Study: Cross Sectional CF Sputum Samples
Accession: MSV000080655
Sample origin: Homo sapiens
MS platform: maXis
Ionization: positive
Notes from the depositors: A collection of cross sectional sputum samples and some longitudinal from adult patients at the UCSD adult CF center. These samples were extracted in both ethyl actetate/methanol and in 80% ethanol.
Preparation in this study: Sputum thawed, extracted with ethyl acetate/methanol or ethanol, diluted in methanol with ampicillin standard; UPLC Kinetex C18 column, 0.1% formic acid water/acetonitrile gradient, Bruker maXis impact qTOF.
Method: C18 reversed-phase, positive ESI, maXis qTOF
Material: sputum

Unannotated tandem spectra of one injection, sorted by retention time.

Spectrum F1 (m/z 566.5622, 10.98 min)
m/z 226.9533(0.196); 236.2679(0.194); 264.2681(0.326); 281.2914(0.490); 282.2751(1.000); 296.9165(0.194); 299.3062(0.561); 308.6839(0.164); 309.3237(0.348); 310.3052(0.456); 310.3340(0.238); 327.3337(0.385); 328.3350(0.230); 510.5459(0.194)

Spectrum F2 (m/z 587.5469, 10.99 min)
m/z 80.9569(0.208); 107.0536(0.122); 147.0125(0.103); 182.0981(0.114); 216.9281(0.284); 217.0502(0.114); 219.9740(0.103); 234.0220(0.115); 242.8559(0.130); 262.9451(0.115); 282.2773(0.105); 325.2214(0.105); 358.9636(0.100); 587.5497(1.000)

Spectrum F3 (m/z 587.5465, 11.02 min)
m/z 80.9497(0.133); 133.9800(0.098); 135.0022(0.101); 147.0066(0.095); 162.9964(0.163); 176.0648(0.096); 206.8970(0.112); 226.9510(0.126); 255.0559(0.132); 261.1685(0.095); 270.9638(0.096); 386.9682(0.129); 558.2209(0.104); 587.5463(1.000)

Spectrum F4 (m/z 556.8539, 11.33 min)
m/z 133.0910(0.304); 134.9966(0.267); 179.0322(0.281); 200.8634(0.267); 226.9503(1.000); 227.9522(0.373); 230.9785(0.267); 242.2828(0.318); 284.9016(0.286); 286.9655(0.323); 335.9955(0.313); 352.2495(0.295); 352.9102(0.401); 372.8841(0.309)

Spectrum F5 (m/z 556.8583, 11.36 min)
m/z 90.9762(0.398); 115.1183(0.382); 161.1789(0.356); 165.9917(0.361); 190.0147(0.319); 216.9230(1.000); 218.9180(0.335); 226.9499(0.932); 241.1605(0.325); 249.9665(0.314); 253.9137(0.340); 323.9133(0.502); 521.0288(0.330); 549.8956(0.335)

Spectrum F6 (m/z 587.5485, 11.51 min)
m/z 104.0098(0.110); 147.0210(0.110); 158.9650(0.107); 184.8850(0.116); 185.0878(0.118); 194.0286(0.114); 208.8870(0.105); 215.9970(0.114); 226.9504(0.156); 233.0285(0.192); 289.9468(0.109); 455.9107(0.105); 495.5621(0.112); 587.5458(1.000)

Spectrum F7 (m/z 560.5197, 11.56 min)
m/z 158.0152(0.270); 172.0837(0.291); 175.0366(0.287); 184.8878(0.278); 216.9205(0.413); 226.9502(0.405); 249.0033(0.270); 301.0214(0.283); 324.0431(0.274); 335.8721(0.330); 339.7266(0.278); 501.0117(0.270); 558.5576(0.835); 560.5228(1.000)

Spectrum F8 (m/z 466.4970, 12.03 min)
m/z 88.0742(0.113); 95.0704(0.113); 104.0100(0.098); 128.9567(0.099); 134.0184(0.164); 148.0060(0.098); 162.0511(0.088); 171.1357(0.096); 233.0800(0.093); 242.2475(0.147); 242.2829(0.093); 256.2618(0.093); 368.4142(0.098); 466.4989(1.000)

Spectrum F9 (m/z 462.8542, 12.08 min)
m/z 104.0110(0.686); 135.0038(0.539); 161.0180(0.627); 184.8992(0.579); 190.0318(0.637); 200.9568(0.579); 228.2228(0.520); 241.0564(0.579); 242.2524(1.000); 256.2592(0.608); 257.2675(0.559); 384.1778(0.520); 413.2324(0.539); 461.2452(0.529)

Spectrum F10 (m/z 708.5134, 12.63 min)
m/z 226.9510(0.109); 439.2115(0.102); 495.2657(0.543); 496.2682(0.205); 497.2834(0.121); 551.3289(1.000); 552.3314(0.225); 553.3354(0.108); 607.3910(0.839); 608.3970(0.214); 609.3955(0.107); 663.4529(0.705); 664.4555(0.234); 706.4354(0.111)

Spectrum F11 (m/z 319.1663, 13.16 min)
m/z 83.0720(0.143); 107.0623(0.208); 163.1105(0.145); 198.0961(0.121); 212.1122(0.203); 213.1128(0.494); 237.1137(0.349); 253.1577(0.119); 257.1172(0.125); 262.1073(0.121); 277.1173(0.141); 278.1471(0.270); 279.1496(0.117); 319.1640(1.000)

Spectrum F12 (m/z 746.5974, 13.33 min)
m/z 119.0504(0.085); 130.1354(0.105); 184.0751(1.000); 185.0795(0.139); 214.1689(0.102); 323.1629(0.089); 385.2711(0.116); 388.8198(0.085); 396.3268(0.085); 409.9890(0.084); 603.5468(0.266); 604.5240(0.101); 605.5450(0.143); 746.5991(0.084)
